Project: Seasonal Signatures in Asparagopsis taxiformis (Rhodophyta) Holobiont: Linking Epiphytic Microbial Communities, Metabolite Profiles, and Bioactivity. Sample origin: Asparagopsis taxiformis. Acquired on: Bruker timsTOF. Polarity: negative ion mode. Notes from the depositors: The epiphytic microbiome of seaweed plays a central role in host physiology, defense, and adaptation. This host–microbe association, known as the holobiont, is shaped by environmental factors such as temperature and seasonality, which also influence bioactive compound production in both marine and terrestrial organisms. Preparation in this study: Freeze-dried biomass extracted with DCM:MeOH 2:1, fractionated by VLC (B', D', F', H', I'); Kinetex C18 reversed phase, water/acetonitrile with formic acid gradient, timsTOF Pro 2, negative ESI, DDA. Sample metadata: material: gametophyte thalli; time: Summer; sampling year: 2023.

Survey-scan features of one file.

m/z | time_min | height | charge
831.5266 | 11.03 | 3.9e3 | 1
391.3585 | 11.03 | 3.3e3 | -
115.9208 | 11.03 | 2.9e3 | -
755.4969 | 11.03 | 2.9e3 | -
817.5100 | 11.03 | 2.4e3 | -
365.3422 | 11.03 | 1.4e3 | -
871.4577 | 11.07 | 5.2e3 | 1
661.5077 | 11.07 | 4.5e3 | -
403.3250 | 11.07 | 3.5e3 | -
855.5817 | 11.07 | 3.2e3 | -
739.4171 | 11.07 | 2.3e3 | -
909.4317 | 11.07 | 2.3e3 | -
101.9337 | 11.07 | 2.2e3 | -
907.4352 | 11.07 | 1.9e3 | -
692.5776 | 11.07 | 1.3e3 | -
850.5064 | 11.07 | 1.2e3 | -
761.5770 | 11.10 | 5.5e3 | 1
100.9261 | 11.10 | 3.1e3 | -
262.8387 | 11.10 | 3.1e3 | -
260.8415 | 11.10 | 2.6e3 | -
709.4894 | 11.10 | 2.3e3 | -
741.4326 | 11.10 | 2.2e3 | -
591.4309 | 11.10 | 2.0e3 | -
290.7758 | 11.10 | 1.9e3 | -
745.4648 | 11.10 | 1.9e3 | -
332.7290 | 11.10 | 1.4e3 | -
161.1006 | 11.13 | 7.6e3 | -
781.5098 | 11.13 | 7.2e3 | 1
130.9442 | 11.13 | 7.1e3 | -
667.6069 | 11.13 | 6.4e3 | 1
811.7028 | 11.13 | 5.0e3 | 1
767.4953 | 11.13 | 5.0e3 | 1
371.0662 | 11.13 | 4.7e3 | -
757.4655 | 11.13 | 3.7e3 | -
433.2994 | 11.13 | 3.4e3 | -
242.7904 | 11.13 | 3.3e3 | -
577.3964 | 11.13 | 2.8e3 | -
569.2227 | 11.13 | 2.1e3 | -
740.6408 | 11.13 | 1.8e3 | -
736.5292 | 11.13 | 1.6e3 | -
334.7256 | 11.13 | 1.3e3 | -
787.3368 | 11.16 | 5.9e3 | 1
785.3388 | 11.16 | 5.1e3 | -
965.4488 | 11.16 | 4.9e3 | 1
955.4188 | 11.16 | 4.3e3 | 1
557.2849 | 11.16 | 4.1e3 | -
979.4635 | 11.16 | 3.3e3 | -
575.4325 | 11.16 | 3.1e3 | -
759.6175 | 11.16 | 2.7e3 | -
851.5528 | 11.16 | 1.6e3 | -
727.6276 | 11.16 | 1.2e3 | -
320.9986 | 11.19 | 5.4e3 | -
302.9884 | 11.19 | 5.0e3 | -
680.6197 | 11.19 | 3.8e3 | -
554.4794 | 11.19 | 3.7e3 | -
254.9867 | 11.19 | 2.9e3 | -
568.4948 | 11.19 | 2.8e3 | -
603.4835 | 11.19 | 2.4e3 | -
693.4085 | 11.19 | 2.4e3 | -
144.9647 | 11.19 | 2.2e3 | -
592.4340 | 11.19 | 1.7e3 | -
294.1793 | 11.19 | 1.3e3 | -
807.5261 | 11.21 | 3.9e3 | 1
325.3118 | 11.21 | 2.7e3 | -
665.5350 | 11.21 | 1.7e3 | -
567.2252 | 11.21 | 1.7e3 | -
497.3407 | 11.24 | 5.0e3 | -
473.2951 | 11.24 | 3.7e3 | -
793.5104 | 11.24 | 2.9e3 | -
726.6256 | 11.24 | 2.0e3 | -
379.3588 | 11.26 | 2.4e3 | -
825.4556 | 11.26 | 2.2e3 | -
760.6207 | 11.26 | 1.9e3 | -
823.4572 | 11.26 | 1.8e3 | -
755.4477 | 11.26 | 1.6e3 | -
519.3259 | 11.29 | 3.3e3 | -
737.4398 | 11.29 | 2.7e3 | -
476.2760 | 11.32 | 7.0e3 | 1
496.2821 | 11.32 | 6.0e3 | 1
678.2780 | 11.32 | 5.3e3 | -
405.0369 | 11.32 | 4.3e3 | -
391.0211 | 11.32 | 4.2e3 | -
332.2962 | 11.32 | 2.7e3 | -
569.2986 | 11.32 | 2.2e3 | -
221.1548 | 11.32 | 1.8e3 | -
681.3209 | 11.32 | 1.6e3 | -
345.0163 | 11.32 | 1.6e3 | -
556.3018 | 11.35 | 4.3e3 | 1
671.4274 | 11.35 | 3.6e3 | -
567.3020 | 11.35 | 3.1e3 | -
459.3484 | 11.35 | 2.5e3 | -
536.2949 | 11.35 | 2.2e3 | -
305.0035 | 11.35 | 2.0e3 | -
739.5366 | 11.35 | 1.7e3 | -
693.5312 | 11.37 | 2.3e3 | 1
298.2392 | 11.39 | 2.8e3 | -
709.5253 | 11.42 | 1.5e3 | -
481.4263 | 11.44 | 4.3e3 | 1
674.2874 | 11.44 | 2.1e3 | -
437.3198 | 11.46 | 2.3e3 | -
